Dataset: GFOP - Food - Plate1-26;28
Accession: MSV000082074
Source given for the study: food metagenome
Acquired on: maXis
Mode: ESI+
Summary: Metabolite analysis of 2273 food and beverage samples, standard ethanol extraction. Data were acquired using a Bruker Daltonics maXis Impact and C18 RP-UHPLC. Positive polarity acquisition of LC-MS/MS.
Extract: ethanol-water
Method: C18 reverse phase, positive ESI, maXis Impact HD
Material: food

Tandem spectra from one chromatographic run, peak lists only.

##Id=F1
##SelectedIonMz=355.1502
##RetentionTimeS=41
129.101 (8%),
139.038 (8%),
153.057 (6%),
158.082 (57%),
159.085 (5%),
163.039 (100%),
164.045 (7%),
175.109 (9%),
181.071 (11%),
192.042 (11%),
255.038 (7%),
273.050 (14%)

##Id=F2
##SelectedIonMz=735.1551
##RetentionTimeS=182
139.038 (25%),
153.019 (100%),
154.020 (9%),
163.039 (16%),
164.045 (5%),
165.056 (4%),
169.044 (6%),
289.072 (8%),
547.119 (15%),
548.123 (5%),
549.143 (4%),
565.147 (10%),
644.019 (5%)

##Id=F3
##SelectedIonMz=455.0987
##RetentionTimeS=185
139.040 (100%),
140.044 (14%),
160.993 (5%),
191.000 (6%),
209.013 (7%),
227.023 (15%),
245.030 (12%),
252.049 (6%),
257.031 (7%),
319.065 (6%),
329.035 (11%),
343.039 (6%),
347.041 (27%),
365.051 (28%)

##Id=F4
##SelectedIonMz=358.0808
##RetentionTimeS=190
91.056 (7%),
119.048 (14%),
147.044 (100%),
148.045 (7%),
169.021 (5%),
189.006 (6%),
191.071 (5%),
193.048 (5%),
215.055 (8%)

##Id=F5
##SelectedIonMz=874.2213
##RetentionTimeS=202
139.040 (11%),
177.054 (13%),
205.049 (25%),
229.052 (16%),
250.108 (100%),
251.111 (12%),
262.107 (20%),
274.108 (28%),
292.118 (11%),
566.164 (14%),
567.175 (8%),
686.185 (24%),
736.193 (24%),
874.215 (9%)

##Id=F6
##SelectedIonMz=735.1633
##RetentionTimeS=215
139.039 (42%),
153.018 (100%),
154.020 (13%),
163.036 (10%),
165.053 (12%),
259.059 (9%),
287.051 (9%),
289.069 (18%),
408.105 (8%),
547.121 (12%),
564.149 (58%),
565.143 (20%),
582.162 (32%),
583.158 (11%)

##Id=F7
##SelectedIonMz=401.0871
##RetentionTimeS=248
139.040 (100%),
140.044 (8%),
161.059 (5%),
189.057 (5%),
199.039 (9%),
201.050 (4%),
205.049 (9%),
217.051 (11%),
229.047 (11%),
235.060 (11%),
245.048 (6%),
263.056 (75%),
264.060 (13%),
401.088 (28%)

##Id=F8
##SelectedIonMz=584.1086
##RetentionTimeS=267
139.039 (100%),
140.041 (13%),
153.020 (7%),
161.021 (8%),
261.043 (12%),
271.058 (6%),
285.036 (6%),
427.103 (19%),
439.066 (7%),
449.087 (11%),
483.060 (15%),
501.076 (12%),
565.136 (53%),
566.137 (20%)

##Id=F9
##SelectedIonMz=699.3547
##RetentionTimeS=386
277.137 (2%),
358.164 (4%),
358.666 (3%),
537.308 (7%),
538.310 (3%),
699.357 (100%)

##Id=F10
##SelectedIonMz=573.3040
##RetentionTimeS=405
155.009 (13%),
313.274 (100%),
314.278 (25%)

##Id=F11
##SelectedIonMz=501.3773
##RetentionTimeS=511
499.397 (10%),
501.377 (100%)

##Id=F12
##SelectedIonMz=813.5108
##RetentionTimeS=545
120.965 (3%),
146.980 (3%),
184.074 (46%),
207.998 (36%),
519.292 (10%),
535.288 (5%),
605.538 (6%),
606.562 (3%),
627.532 (3%),
629.544 (5%),
630.551 (3%),
631.567 (6%),
632.557 (2%),
813.515 (100%)

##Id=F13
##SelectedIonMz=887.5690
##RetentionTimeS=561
283.019 (100%),
284.022 (7%),
605.548 (21%),
606.555 (10%),
607.559 (4%),
627.533 (6%),
887.562 (25%)

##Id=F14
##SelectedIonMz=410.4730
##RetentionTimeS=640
410.471 (100%)

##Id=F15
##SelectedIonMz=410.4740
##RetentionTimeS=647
410.472 (100%)

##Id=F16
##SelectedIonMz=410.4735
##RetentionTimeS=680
410.404 (4%),
410.473 (100%)

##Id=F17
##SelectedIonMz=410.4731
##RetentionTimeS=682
410.475 (100%)

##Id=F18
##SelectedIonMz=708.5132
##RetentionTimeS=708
439.205 (16%),
495.268 (82%),
496.269 (20%),
551.328 (76%),
552.334 (34%),
553.341 (7%),
607.301 (5%),
607.393 (100%),
608.396 (44%),
609.402 (11%),
663.453 (77%),
664.457 (47%),
665.460 (8%),
706.123 (5%)

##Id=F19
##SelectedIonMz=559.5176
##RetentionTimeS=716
557.439 (14%),
559.518 (100%)

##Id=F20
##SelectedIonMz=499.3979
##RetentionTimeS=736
499.396 (100%)

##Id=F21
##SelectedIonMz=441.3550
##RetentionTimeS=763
438.506 (23%),
439.508 (15%),
441.357 (100%)

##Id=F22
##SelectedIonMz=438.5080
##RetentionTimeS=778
438.504 (100%)
